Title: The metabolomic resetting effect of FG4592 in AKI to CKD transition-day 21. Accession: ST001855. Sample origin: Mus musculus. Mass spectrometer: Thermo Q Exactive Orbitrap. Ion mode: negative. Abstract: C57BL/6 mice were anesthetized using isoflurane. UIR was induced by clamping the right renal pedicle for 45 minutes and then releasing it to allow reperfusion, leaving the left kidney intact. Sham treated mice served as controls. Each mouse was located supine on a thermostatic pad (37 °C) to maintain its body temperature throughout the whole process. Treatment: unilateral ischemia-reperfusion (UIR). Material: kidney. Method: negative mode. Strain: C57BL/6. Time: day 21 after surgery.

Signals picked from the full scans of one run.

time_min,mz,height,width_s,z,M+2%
6.55,423.145,3.7e4,4,-,-
6.55,222.077,3.3e4,4,-,-
6.55,174.994,5.9e4,5,-,-
6.55,533.124,2.8e4,5,-,-
6.55,946.992,2.8e4,4,-,-
6.56,93.033,5.4e4,7,-,-
6.56,247.028,4.9e4,4,-,-
6.56,109.003,2.1e5,2,-,-
6.56,538.289,2.7e4,10,-,-
6.57,455.098,2.6e5,4,1,-
6.57,227.997,2.1e5,4,1,-
6.57,129.018,1.6e5,2,1,-
6.57,173.990,7.0e4,5,-,-
6.57,947.493,4.0e4,3,-,-
6.57,257.969,3.9e4,5,-,-
6.57,882.963,3.0e4,3,2,-
6.57,164.071,4.5e5,2,-,-
6.57,182.081,4.6e4,4,-,-
6.58,505.060,8.8e4,2,-,-
6.58,394.057,6.7e4,3,-,-
6.58,200.986,6.6e4,5,-,-
6.58,215.936,2.7e4,4,-,-
6.59,331.061,4.4e4,3,-,-
6.59,367.038,4.2e4,3,-,-
6.61,230.013,3.5e4,4,-,-
6.61,118.050,2.0e5,6,-,-
6.61,172.829,4.0e4,13,-,-
6.61,319.140,3.9e4,3,-,-
6.61,150.041,2.6e4,2,-,-
6.62,404.193,6.0e5,3,1,4
6.62,137.023,2.7e5,2,-,-
6.62,145.086,7.4e4,9,-,-
6.62,195.113,5.3e4,3,-,-
6.62,168.835,4.5e4,18,-,-
6.62,175.097,5.7e4,5,-,-
6.62,467.189,3.0e4,3,-,-
6.64,170.832,6.2e4,26,-,-
6.64,172.946,4.1e4,135,-,-
6.65,116.070,5.0e5,21,-,-
6.65,241.976,1.5e5,7,1,-
6.65,273.892,1.2e5,28,-,-
6.65,214.108,9.4e4,6,-,-
6.66,359.126,6.2e5,10,1,3
6.66,195.913,2.8e4,11,-,-
6.66,164.071,4.7e5,16,-,-
6.66,109.003,2.4e5,5,-,-
6.66,118.050,2.0e5,9,-,-
6.66,188.038,6.4e4,4,-,-
6.67,87.007,4.5e5,6,-,-
6.67,143.914,3.7e5,10,-,-
6.67,124.039,3.1e5,8,-,-
6.67,321.095,5.6e4,4,-,-
6.67,117.054,7.6e4,349,-,-
6.67,146.937,3.0e4,72,-,-
6.68,172.097,3.1e5,3,-,-
6.69,135.044,2.0e5,20,-,-
6.69,165.018,8.9e4,344,-,-
6.69,401.157,3.7e4,4,-,-
6.71,172.097,4.3e5,3,-,-
6.71,145.049,2.0e5,139,-,-
6.71,163.039,1.8e5,6,-,-
6.71,184.097,1.3e5,5,1,-
6.71,154.062,3.1e4,4,-,-
6.71,215.876,3.1e4,20,-,-
6.71,155.070,2.7e4,7,-,-
6.72,242.049,2.0e5,4,1,-
6.73,393.161,2.8e4,2,-,-
6.74,202.083,7.0e4,5,-,-
6.75,131.081,2.6e4,11,-,-
6.75,248.006,3.4e4,5,-,-
6.75,197.049,3.3e4,4,-,-
6.76,137.023,2.7e5,11,-,-
6.76,278.107,6.7e4,4,-,-
6.78,247.028,2.2e5,4,1,-
6.78,228.124,4.5e4,4,-,-
6.78,241.039,3.1e4,3,-,-
6.79,112.984,5.9e5,70,-,-
6.79,230.997,1.1e5,4,-,-
6.79,954.471,5.6e4,4,3,-
6.79,272.060,4.1e4,4,-,-
6.79,260.104,3.2e4,5,-,-
6.80,122.023,5.2e5,103,-,-
6.80,218.082,4.6e5,4,1,-
6.80,115.002,6.4e4,16,-,-
6.80,838.396,3.3e4,3,-,-
6.80,299.089,3.3e4,4,-,-
6.80,357.062,3.2e4,5,-,-
6.80,295.130,2.6e4,3,-,-
6.82,349.964,4.0e5,4,-,-
6.82,109.003,2.9e5,9,-,-
6.82,160.964,2.7e5,6,-,-
6.82,347.964,2.3e5,5,-,-
6.82,118.971,5.1e4,6,-,-
6.82,297.067,3.8e4,3,-,-
6.82,336.019,3.3e4,4,-,-
6.82,223.108,3.1e4,3,-,-
6.83,87.007,5.4e5,20,1,-
6.83,351.964,5.3e5,5,1,14
6.83,350.966,2.0e5,4,-,-
6.83,124.955,1.7e5,7,-,-
6.83,348.965,1.5e5,4,-,-
6.83,196.941,1.2e5,6,-,-
6.83,355.967,8.3e4,5,-,-
6.83,198.938,8.2e4,6,-,-
6.83,467.189,6.6e4,4,-,-
6.84,134.894,4.8e5,5,-,-
6.84,137.023,2.5e5,3,-,-
6.84,116.973,1.5e5,6,-,-
6.84,126.952,1.2e5,6,-,-
6.84,245.094,4.0e4,7,-,-
6.86,134.046,4.5e5,28,-,-
6.86,171.946,3.3e5,204,-,-
6.86,162.961,7.9e4,6,-,-
6.87,129.018,1.9e5,41,-,-
6.87,415.162,3.1e4,4,-,-
6.87,331.003,3.0e4,3,-,-
6.88,274.167,6.7e4,10,-,-
6.88,156.102,4.3e4,16,-,-
6.90,117.018,2.7e5,25,-,-
6.90,218.997,3.7e4,5,-,-
6.91,202.017,3.0e5,4,1,4
6.91,203.001,5.6e4,5,-,-
6.92,112.984,5.6e5,13,-,-
6.92,118.050,2.1e5,12,-,-
6.92,162.022,2.7e4,6,-,-
6.93,214.108,5.7e4,5,-,-
6.93,230.997,4.4e4,5,-,-
6.93,699.851,4.0e4,5,2,-
6.93,260.024,3.8e4,3,-,-
6.94,134.893,6.8e5,6,-,-
6.94,268.029,1.5e5,3,1,-
6.94,200.092,8.0e4,21,-,-
6.95,137.023,2.7e5,12,-,-
6.95,240.124,5.5e4,4,-,-
6.96,144.915,4.7e4,106,-,-
6.97,152.045,2.6e4,30,-,-
6.98,164.071,4.6e5,18,-,-
6.98,109.003,3.2e5,9,-,-
6.99,197.030,6.9e4,17,-,-
6.99,255.881,3.9e4,40,-,-
7.01,109.003,2.8e5,3,-,-
7.01,313.087,3.6e4,3,-,-
7.02,243.044,2.5e5,4,1,-
7.02,239.997,1.5e5,4,1,-
7.02,215.128,5.8e4,30,-,-
7.03,333.029,1.2e5,3,1,-
7.03,261.135,3.9e4,10,-,-
7.03,257.093,2.6e4,4,-,-
7.04,117.018,2.5e5,7,-,-
7.04,418.209,5.5e4,4,1,-
7.04,228.024,3.4e4,4,-,-
7.05,226.027,8.1e4,5,-,-
7.05,243.036,3.6e4,17,-,-
7.06,109.003,2.9e5,3,-,-
7.06,242.140,1.1e5,5,-,-
7.06,279.990,4.8e4,5,-,-
7.07,134.046,4.7e5,19,-,-
7.07,416.193,8.6e4,3,1,-
7.07,296.980,7.7e4,5,-,-
7.07,446.994,5.1e4,3,-,-
7.07,363.862,3.0e4,3,-,-
7.08,116.070,5.3e5,26,-,-
7.08,274.924,2.9e5,3,-,-
7.08,272.927,2.2e5,3,-,-
7.08,484.890,1.9e5,3,1,83
7.08,119.034,1.3e5,464,-,-
7.08,276.921,1.3e5,3,-,-
7.08,482.893,1.1e5,3,-,-
7.08,301.943,8.2e4,3,-,-
7.08,238.946,6.7e4,3,-,-
7.08,488.884,6.6e4,3,-,-
7.08,299.945,6.5e4,3,-,-
7.08,210.994,6.4e4,6,-,-
7.08,319.872,6.3e4,3,-,-
7.08,170.832,6.2e4,26,-,-
7.08,236.949,6.2e4,3,-,-
7.08,483.894,6.0e4,2,-,-
7.08,321.869,5.6e4,3,-,-
7.08,278.917,3.6e4,3,-,-
7.08,420.898,3.3e4,4,-,-
7.08,340.923,3.1e4,3,-,-
7.08,282.955,2.8e4,3,-,-
7.08,189.019,2.8e4,13,-,-
7.08,342.921,2.6e4,2,-,-
7.08,275.104,1.2e5,3,1,-
7.08,228.124,8.6e4,5,-,-
7.08,455.070,7.4e4,7,-,-
7.08,418.901,2.7e4,3,-,-
7.12,273.892,9.9e4,37,-,-
7.13,109.003,3.4e5,13,-,-
7.13,313.100,2.1e5,6,1,35
7.13,340.119,1.7e5,6,1,-
7.13,277.123,1.1e5,6,-,-
7.13,303.139,4.2e4,4,-,-
7.13,293.079,1.8e5,4,1,-
7.13,266.115,4.1e4,3,-,-
7.13,261.125,4.1e4,9,-,-
7.14,215.002,3.1e5,5,1,5
7.14,117.018,2.3e5,2,-,-
7.14,305.147,3.4e4,4,-,-
